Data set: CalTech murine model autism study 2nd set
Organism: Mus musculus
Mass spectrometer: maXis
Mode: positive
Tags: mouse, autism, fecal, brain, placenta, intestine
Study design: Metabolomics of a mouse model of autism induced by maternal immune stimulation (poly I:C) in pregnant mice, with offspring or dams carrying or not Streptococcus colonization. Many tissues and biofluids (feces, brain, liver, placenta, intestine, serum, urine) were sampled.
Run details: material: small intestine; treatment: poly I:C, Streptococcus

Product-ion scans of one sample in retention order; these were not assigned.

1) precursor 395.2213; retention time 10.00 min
| m/z | rel. int. |
|---|---|
| 158.9953 | 81 |
| 173.0113 | 108 |
| 174.9883 | 263 |
| 177.0061 | 204 |
| 189.0041 | 250 |
| 191.0007 | 94 |
| 191.0238 | 135 |
| 195.0738 | 83 |
| 199.0029 | 85 |
| 199.0220 | 89 |
| 203.0211 | 182 |
| 213.0427 | 78 |
| 313.1630 | 132 |
| 331.1804 | 182 |
| 333.1797 | 117 |
| 349.1524 | 102 |
| 349.1901 | 475 |
| 351.1855 | 202 |
| 353.2813 | 130 |
| 367.2006 | 600 |
| 368.2019 | 176 |
| 369.1958 | 160 |
| 372.2051 | 625 |
| 373.2043 | 90 |
| 374.1989 | 119 |
| 390.2134 | 83 |
| 393.3000 | 999 |
| 395.2211 | 90 |

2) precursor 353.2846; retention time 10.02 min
| m/z | rel. int. |
|---|---|
| 95.0163 | 96 |
| 99.0492 | 105 |
| 112.9607 | 102 |
| 116.9706 | 96 |
| 124.9964 | 102 |
| 133.1027 | 96 |
| 147.1204 | 121 |
| 167.0151 | 156 |
| 169.0181 | 96 |
| 174.9954 | 102 |
| 177.0035 | 150 |
| 179.0064 | 83 |
| 184.0733 | 341 |
| 185.0453 | 112 |
| 189.0088 | 134 |
| 190.9961 | 83 |
| 213.0364 | 144 |
| 261.9094 | 86 |
| 313.2201 | 96 |
| 313.2990 | 96 |
| 331.0654 | 86 |
| 331.1743 | 102 |
| 331.2088 | 284 |
| 349.1816 | 217 |
| 351.2052 | 99 |
| 351.2658 | 131 |
| 351.3005 | 96 |
| 353.2878 | 999 |

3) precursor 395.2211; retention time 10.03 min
| m/z | rel. int. |
|---|---|
| 145.0167 | 41 |
| 158.9924 | 80 |
| 173.0112 | 46 |
| 174.9899 | 166 |
| 177.0074 | 65 |
| 185.0121 | 68 |
| 187.0285 | 71 |
| 189.0061 | 168 |
| 191.0171 | 43 |
| 203.0206 | 76 |
| 331.1768 | 145 |
| 333.1703 | 68 |
| 349.1905 | 185 |
| 351.1861 | 42 |
| 353.2864 | 109 |
| 367.1997 | 330 |
| 368.2025 | 81 |
| 369.1950 | 64 |
| 372.2055 | 308 |
| 374.2040 | 46 |
| 393.2992 | 999 |

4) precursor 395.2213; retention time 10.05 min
| m/z | rel. int. |
|---|---|
| 173.0124 | 66 |
| 174.9911 | 73 |
| 189.0058 | 122 |
| 313.1603 | 42 |
| 331.1786 | 142 |
| 333.1761 | 47 |
| 349.1894 | 259 |
| 351.1828 | 81 |
| 353.2873 | 93 |
| 367.1996 | 447 |
| 368.2015 | 66 |
| 369.1950 | 138 |
| 372.2071 | 304 |
| 373.2063 | 62 |
| 374.1967 | 90 |
| 390.2162 | 59 |
| 393.2254 | 48 |
| 393.2974 | 999 |
| 395.2234 | 65 |

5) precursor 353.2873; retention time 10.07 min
| m/z | rel. int. |
|---|---|
| 77.0118 | 128 |
| 95.0175 | 199 |
| 113.0221 | 142 |
| 117.0744 | 279 |
| 127.0931 | 133 |
| 138.9783 | 99 |
| 140.0049 | 99 |
| 150.1416 | 161 |
| 171.1584 | 147 |
| 184.0744 | 999 |
| 189.0087 | 109 |
| 224.1744 | 156 |
| 239.2364 | 227 |
| 264.2689 | 852 |
| 267.1956 | 128 |
| 304.1586 | 104 |
| 313.2011 | 99 |
| 331.2104 | 170 |
| 331.3075 | 204 |
| 343.2842 | 535 |
| 343.7867 | 104 |
| 349.1727 | 114 |
| 349.2103 | 99 |
| 351.1457 | 151 |
| 351.2049 | 189 |
| 351.2302 | 114 |
| 351.2944 | 99 |
| 353.2863 | 227 |

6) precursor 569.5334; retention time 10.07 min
| m/z | rel. int. |
|---|---|
| 80.9460 | 83 |
| 85.1002 | 76 |
| 97.1060 | 108 |
| 115.9655 | 83 |
| 164.1487 | 89 |
| 169.9453 | 80 |
| 184.0747 | 83 |
| 209.0124 | 89 |
| 212.0183 | 102 |
| 219.1079 | 99 |
| 282.2639 | 99 |
| 313.2954 | 130 |
| 331.2064 | 146 |
| 353.1761 | 102 |
| 392.3556 | 76 |
| 394.2489 | 105 |
| 413.3371 | 76 |
| 413.8276 | 80 |
| 443.0325 | 102 |
| 450.8654 | 86 |
| 471.0818 | 89 |
| 481.4491 | 83 |
| 486.5945 | 76 |
| 530.5399 | 86 |
| 539.4761 | 95 |
| 551.8616 | 115 |
| 567.8654 | 89 |
| 569.5316 | 999 |

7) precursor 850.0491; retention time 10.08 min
| m/z | rel. int. |
|---|---|
| 91.0532 | 83 |
| 207.0535 | 77 |
| 295.1652 | 83 |
| 298.9516 | 80 |
| 313.2032 | 198 |
| 331.1847 | 117 |
| 331.2166 | 386 |
| 363.9925 | 100 |
| 385.2597 | 77 |
| 413.4073 | 103 |
| 454.2860 | 83 |
| 551.4301 | 172 |
| 551.4717 | 77 |
| 558.1631 | 80 |
| 566.0056 | 77 |
| 569.4540 | 175 |
| 570.4426 | 226 |
| 581.9611 | 80 |
| 585.7537 | 100 |
| 655.9836 | 123 |
| 675.9739 | 100 |
| 722.5676 | 92 |
| 729.3903 | 83 |
| 808.0002 | 999 |
| 809.0078 | 315 |
| 847.4749 | 180 |
| 847.6727 | 86 |
| 850.0463 | 667 |

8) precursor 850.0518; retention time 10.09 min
| m/z | rel. int. |
|---|---|
| 93.0738 | 58 |
| 110.9759 | 68 |
| 155.0163 | 56 |
| 184.0731 | 130 |
| 216.9543 | 77 |
| 225.9220 | 58 |
| 229.0129 | 64 |
| 243.9413 | 56 |
| 283.0336 | 64 |
| 311.2374 | 107 |
| 321.9353 | 73 |
| 331.2126 | 188 |
| 332.2264 | 62 |
| 351.2912 | 79 |
| 386.2733 | 66 |
| 431.9361 | 62 |
| 450.3980 | 77 |
| 613.9893 | 58 |
| 695.7502 | 62 |
| 735.9828 | 77 |
| 767.2480 | 62 |
| 805.5019 | 66 |
| 807.6054 | 73 |
| 807.9309 | 103 |
| 808.0027 | 999 |
| 809.0075 | 280 |
| 831.5114 | 60 |
| 850.0471 | 287 |

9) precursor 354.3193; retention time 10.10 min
| m/z | rel. int. |
|---|---|
| 75.0260 | 96 |
| 111.0779 | 99 |
| 124.9991 | 118 |
| 133.9746 | 77 |
| 174.9874 | 121 |
| 184.0758 | 999 |
| 206.8904 | 67 |
| 212.1938 | 115 |
| 264.2705 | 804 |
| 285.2723 | 96 |
| 295.2835 | 109 |
| 303.9370 | 61 |
| 313.2724 | 77 |
| 321.2840 | 80 |
| 322.2578 | 70 |
| 329.1815 | 93 |
| 331.2134 | 144 |
| 331.3042 | 552 |
| 342.2552 | 109 |
| 343.2893 | 559 |
| 343.7955 | 198 |
| 344.2897 | 179 |
| 348.8672 | 83 |
| 349.3180 | 105 |
| 349.3571 | 67 |
| 351.0730 | 70 |
| 352.2628 | 83 |
| 352.3480 | 118 |

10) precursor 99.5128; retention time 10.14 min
| m/z | rel. int. |
|---|---|
| 88.0226 | 358 |
| 97.0071 | 999 |
| 98.0047 | 760 |

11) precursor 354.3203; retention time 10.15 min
| m/z | rel. int. |
|---|---|
| 75.0240 | 164 |
| 85.0897 | 82 |
| 89.0428 | 89 |
| 96.0206 | 76 |
| 101.0444 | 69 |
| 117.0775 | 82 |
| 125.0014 | 79 |
| 131.0968 | 102 |
| 139.0661 | 99 |
| 146.0394 | 72 |
| 184.0757 | 999 |
| 185.0775 | 102 |
| 190.1341 | 135 |
| 205.1188 | 72 |
| 264.2713 | 693 |
| 265.1631 | 131 |
| 265.2708 | 158 |
| 275.2819 | 99 |
| 286.7426 | 115 |
| 313.3155 | 79 |
| 315.2580 | 89 |
| 330.8230 | 99 |
| 331.3039 | 490 |
| 333.3025 | 95 |
| 334.7664 | 82 |
| 343.2878 | 210 |
| 343.7917 | 200 |
| 354.3235 | 210 |

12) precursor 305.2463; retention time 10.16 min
| m/z | rel. int. |
|---|---|
| 131.0676 | 84 |
| 167.1462 | 76 |
| 168.1013 | 69 |
| 197.1151 | 80 |
| 220.8883 | 76 |
| 249.8909 | 65 |
| 271.2072 | 88 |
| 280.8345 | 42 |
| 287.7800 | 103 |
| 305.2423 | 999 |

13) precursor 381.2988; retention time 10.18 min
| m/z | rel. int. |
|---|---|
| 140.9860 | 30 |
| 144.9979 | 26 |
| 146.9957 | 28 |
| 153.0222 | 27 |
| 159.0043 | 29 |
| 174.9899 | 63 |
| 185.0127 | 70 |
| 185.0443 | 31 |
| 186.0184 | 28 |
| 189.0064 | 229 |
| 191.0024 | 29 |
| 199.0314 | 40 |
| 200.9983 | 32 |
| 203.0232 | 68 |
| 209.0832 | 32 |
| 213.0444 | 46 |
| 217.0292 | 26 |
| 223.1004 | 28 |
| 337.1667 | 53 |
| 338.3466 | 34 |
| 339.1846 | 277 |
| 340.1967 | 40 |
| 341.1785 | 26 |
| 357.1948 | 421 |
| 358.1945 | 58 |
| 359.1901 | 99 |
| 379.2881 | 49 |
| 381.2971 | 999 |

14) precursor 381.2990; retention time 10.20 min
| m/z | rel. int. |
|---|---|
| 133.0012 | 34 |
| 140.9855 | 48 |
| 142.9822 | 36 |
| 143.0024 | 35 |
| 157.0150 | 72 |
| 167.0385 | 34 |
| 171.0325 | 37 |
| 174.9889 | 82 |
| 176.9879 | 49 |
| 181.0524 | 34 |
| 184.9896 | 38 |
| 185.0118 | 66 |
| 189.0066 | 169 |
| 191.0011 | 47 |
| 199.0273 | 60 |
| 201.0017 | 37 |
| 203.0234 | 100 |
| 205.0178 | 34 |
| 213.0479 | 36 |
| 338.3438 | 79 |
| 339.1853 | 326 |
| 340.1807 | 50 |
| 341.1774 | 67 |
| 357.1941 | 553 |
| 358.1971 | 83 |
| 359.1880 | 142 |
| 379.2776 | 59 |
| 381.2979 | 999 |

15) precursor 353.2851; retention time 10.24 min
| m/z | rel. int. |
|---|---|
| 81.0644 | 59 |
| 95.0153 | 81 |
| 135.0852 | 55 |
| 140.9797 | 67 |
| 146.9884 | 89 |
| 149.0938 | 85 |
| 163.1420 | 81 |
| 174.9855 | 81 |
| 184.0768 | 115 |
| 203.0261 | 107 |
| 218.2065 | 104 |
| 223.0997 | 74 |
| 231.1322 | 74 |
| 238.2212 | 96 |
| 256.0836 | 96 |
| 263.1515 | 59 |
| 264.2685 | 344 |
| 269.2649 | 55 |
| 275.2686 | 59 |
| 292.2172 | 96 |
| 313.2979 | 122 |
| 331.2944 | 281 |
| 331.8076 | 81 |
| 332.3185 | 78 |
| 341.1306 | 104 |
| 349.2650 | 85 |
| 351.1753 | 81 |
| 353.2814 | 999 |

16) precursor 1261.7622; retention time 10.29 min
| m/z | rel. int. |
|---|---|
| 138.0558 | 43 |
| 186.0767 | 155 |
| 204.0882 | 231 |
| 366.1408 | 999 |
| 367.1434 | 153 |
| 1261.7710 | 107 |

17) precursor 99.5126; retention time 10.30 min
| m/z | rel. int. |
|---|---|
| 97.0108 | 999 |
| 98.0081 | 196 |
| 99.5107 | 276 |

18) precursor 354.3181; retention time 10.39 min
| m/z | rel. int. |
|---|---|
| 75.0251 | 92 |
| 77.0034 | 184 |
| 95.0162 | 97 |
| 97.0146 | 115 |
| 99.0615 | 106 |
| 115.9639 | 138 |
| 117.0770 | 157 |
| 157.9912 | 106 |
| 161.0968 | 92 |
| 184.0759 | 999 |
| 213.1074 | 97 |
| 229.9878 | 124 |
| 246.2034 | 106 |
| 251.8837 | 101 |
| 255.9123 | 216 |
| 264.2678 | 787 |
| 265.2691 | 97 |
| 313.2997 | 152 |
| 315.8940 | 129 |
| 331.3031 | 166 |
| 332.3114 | 216 |
| 343.2361 | 161 |
| 343.2879 | 378 |
| 343.7972 | 129 |
| 349.3154 | 193 |
| 351.8374 | 92 |
| 352.3237 | 101 |
| 354.3186 | 865 |

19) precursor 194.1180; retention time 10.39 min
| m/z | rel. int. |
|---|---|
| 135.0130 | 107 |
| 135.0483 | 71 |
| 136.0417 | 111 |
| 164.9845 | 111 |
| 168.9650 | 103 |
| 178.1040 | 103 |
| 190.9853 | 103 |
| 192.1318 | 135 |
| 194.1194 | 999 |

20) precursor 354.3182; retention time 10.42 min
| m/z | rel. int. |
|---|---|
| 77.0061 | 78 |
| 95.0100 | 95 |
| 97.0474 | 78 |
| 109.1019 | 82 |
| 115.9633 | 65 |
| 125.0046 | 75 |
| 131.0876 | 55 |
| 132.0913 | 72 |
| 147.0831 | 108 |
| 153.9406 | 59 |
| 174.9024 | 55 |
| 184.0744 | 999 |
| 185.0686 | 65 |
| 203.1828 | 59 |
| 203.8812 | 72 |
| 222.2213 | 95 |
| 225.9648 | 72 |
| 245.2294 | 69 |
| 247.2525 | 78 |
| 252.1321 | 78 |
| 264.2729 | 477 |
| 265.2753 | 69 |
| 273.1381 | 69 |
| 330.2938 | 82 |
| 331.3036 | 245 |
| 332.3040 | 72 |
| 343.7796 | 95 |
| 344.2352 | 95 |

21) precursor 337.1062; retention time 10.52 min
| m/z | rel. int. |
|---|---|
| 112.1186 | 156 |
| 112.9681 | 96 |
| 144.9875 | 124 |
| 156.8887 | 120 |
| 159.0401 | 60 |
| 174.0790 | 116 |
| 198.8685 | 132 |
| 231.8743 | 72 |
| 240.8543 | 52 |
| 241.0573 | 72 |
| 254.8201 | 64 |
| 288.8752 | 52 |
| 296.3319 | 88 |
| 305.8875 | 64 |
| 313.0017 | 140 |
| 334.8666 | 92 |
| 335.1478 | 72 |
| 337.1069 | 999 |

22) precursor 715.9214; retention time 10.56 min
| m/z | rel. int. |
|---|---|
| 125.9821 | 110 |
| 126.0552 | 372 |
| 127.0387 | 98 |
| 138.0535 | 335 |
| 144.0320 | 104 |
| 144.0654 | 320 |
| 167.0200 | 92 |
| 184.0787 | 283 |
| 186.0761 | 349 |
| 204.0896 | 999 |
| 205.0256 | 84 |
| 252.8744 | 84 |
| 261.1742 | 139 |
| 264.2692 | 393 |
| 265.2608 | 90 |
| 282.2843 | 139 |
| 284.8690 | 136 |
| 407.1643 | 292 |
| 408.1739 | 101 |
| 422.0585 | 104 |
| 446.8643 | 110 |
| 520.5100 | 263 |
| 520.5571 | 118 |
| 521.5204 | 115 |
| 538.5244 | 225 |
| 575.5178 | 202 |
| 576.5388 | 92 |
| 710.0356 | 87 |

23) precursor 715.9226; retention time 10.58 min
| m/z | rel. int. |
|---|---|
| 80.0485 | 69 |
| 97.0298 | 99 |
| 126.0524 | 150 |
| 127.0578 | 80 |
| 138.0577 | 230 |
| 176.9058 | 67 |
| 184.0745 | 278 |
| 186.0776 | 85 |
| 187.0717 | 75 |
| 204.0868 | 999 |
| 205.0910 | 85 |
| 206.1013 | 88 |
| 264.2658 | 345 |
| 265.1877 | 107 |
| 271.1115 | 72 |
| 282.2813 | 270 |
| 291.1631 | 75 |
| 371.7980 | 75 |
| 407.1700 | 289 |
| 408.1715 | 125 |
| 459.6579 | 69 |
| 502.4961 | 67 |
| 520.5137 | 195 |
| 521.4972 | 112 |
| 538.5168 | 99 |
| 575.5062 | 256 |
| 652.1570 | 75 |
| 678.2245 | 72 |

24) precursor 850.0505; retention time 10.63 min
| m/z | rel. int. |
|---|---|
| 87.0426 | 50 |
| 154.8965 | 52 |
| 157.1014 | 50 |
| 184.0724 | 353 |
| 245.9404 | 57 |
| 246.9277 | 70 |
| 285.8200 | 46 |
| 287.9792 | 48 |
| 297.9113 | 48 |
| 339.9418 | 65 |
| 393.0603 | 46 |
| 403.2503 | 68 |
| 413.0938 | 65 |
| 471.9557 | 98 |
| 626.4865 | 48 |
| 655.9681 | 68 |
| 658.5877 | 44 |
| 659.1991 | 46 |
| 659.4065 | 48 |
| 675.9782 | 81 |
| 718.4181 | 59 |
| 738.5496 | 46 |
| 807.8090 | 46 |
| 807.9991 | 999 |
| 808.7446 | 54 |
| 808.9938 | 96 |
| 809.0158 | 98 |
| 850.0402 | 330 |

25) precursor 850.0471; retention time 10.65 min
| m/z | rel. int. |
|---|---|
| 83.0835 | 165 |
| 87.0440 | 88 |
| 90.9787 | 110 |
| 175.9884 | 84 |
| 184.0685 | 285 |
| 203.1796 | 157 |
| 212.9160 | 77 |
| 236.9585 | 77 |
| 436.9345 | 102 |
| 441.7636 | 80 |
| 451.9550 | 106 |
| 525.3552 | 80 |
| 535.7828 | 77 |
| 544.9548 | 99 |
| 552.0305 | 150 |
| 563.9875 | 117 |
| 605.5330 | 80 |
| 675.9700 | 121 |
| 683.7298 | 95 |
| 695.9871 | 154 |
| 782.4502 | 102 |
| 787.0186 | 102 |
| 808.0081 | 999 |
| 829.4871 | 80 |
| 829.7990 | 121 |
| 847.5969 | 106 |
| 848.4718 | 157 |
| 850.0496 | 684 |

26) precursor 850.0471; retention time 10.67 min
| m/z | rel. int. |
|---|---|
| 173.1349 | 182 |
| 184.0761 | 395 |
| 184.8883 | 105 |
| 223.0030 | 101 |
| 236.9100 | 88 |
| 259.9680 | 88 |
| 284.8163 | 122 |
| 284.9872 | 105 |
| 310.2855 | 122 |
| 315.9422 | 101 |
| 326.9021 | 74 |
| 327.0771 | 175 |
| 339.9432 | 84 |
| 410.1581 | 91 |
| 548.5618 | 91 |
| 563.9482 | 135 |
| 632.6129 | 88 |
| 669.6296 | 71 |
| 670.4767 | 105 |
| 675.9724 | 165 |
| 782.5686 | 74 |
| 788.6025 | 71 |
| 789.5738 | 81 |
| 807.9970 | 999 |
| 809.0062 | 169 |
| 809.9880 | 74 |
| 847.5873 | 88 |
| 850.0497 | 570 |

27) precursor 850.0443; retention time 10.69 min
| m/z | rel. int. |
|---|---|
| 124.9978 | 60 |
| 184.0334 | 84 |
| 223.9827 | 62 |
| 262.2582 | 72 |
| 262.2905 | 50 |
| 265.8320 | 68 |
| 284.8053 | 68 |
| 341.9070 | 60 |
| 414.3319 | 62 |
| 419.3214 | 50 |
| 454.1785 | 66 |
| 503.9402 | 50 |
| 514.1672 | 48 |
| 523.9529 | 110 |
| 543.9173 | 58 |
| 543.9575 | 78 |
| 620.5939 | 48 |
| 655.9982 | 52 |
| 658.7225 | 48 |
| 675.9800 | 128 |
| 685.6373 | 48 |
| 807.9298 | 48 |
| 808.0030 | 999 |
| 809.0004 | 170 |
| 838.8707 | 48 |
| 846.5714 | 64 |
| 846.6180 | 98 |
| 850.0502 | 485 |

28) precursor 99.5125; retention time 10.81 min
| m/z | rel. int. |
|---|---|
| 74.9372 | 183 |
| 79.0018 | 215 |
| 88.0050 | 366 |
| 89.0032 | 235 |
| 97.0105 | 999 |
| 98.0061 | 659 |

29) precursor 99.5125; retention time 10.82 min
| m/z | rel. int. |
|---|---|
| 78.9963 | 262 |
| 88.0077 | 252 |
| 88.9932 | 466 |
| 97.0120 | 999 |

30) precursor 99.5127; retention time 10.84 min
| m/z | rel. int. |
|---|---|
| 89.9433 | 228 |
| 97.0102 | 999 |
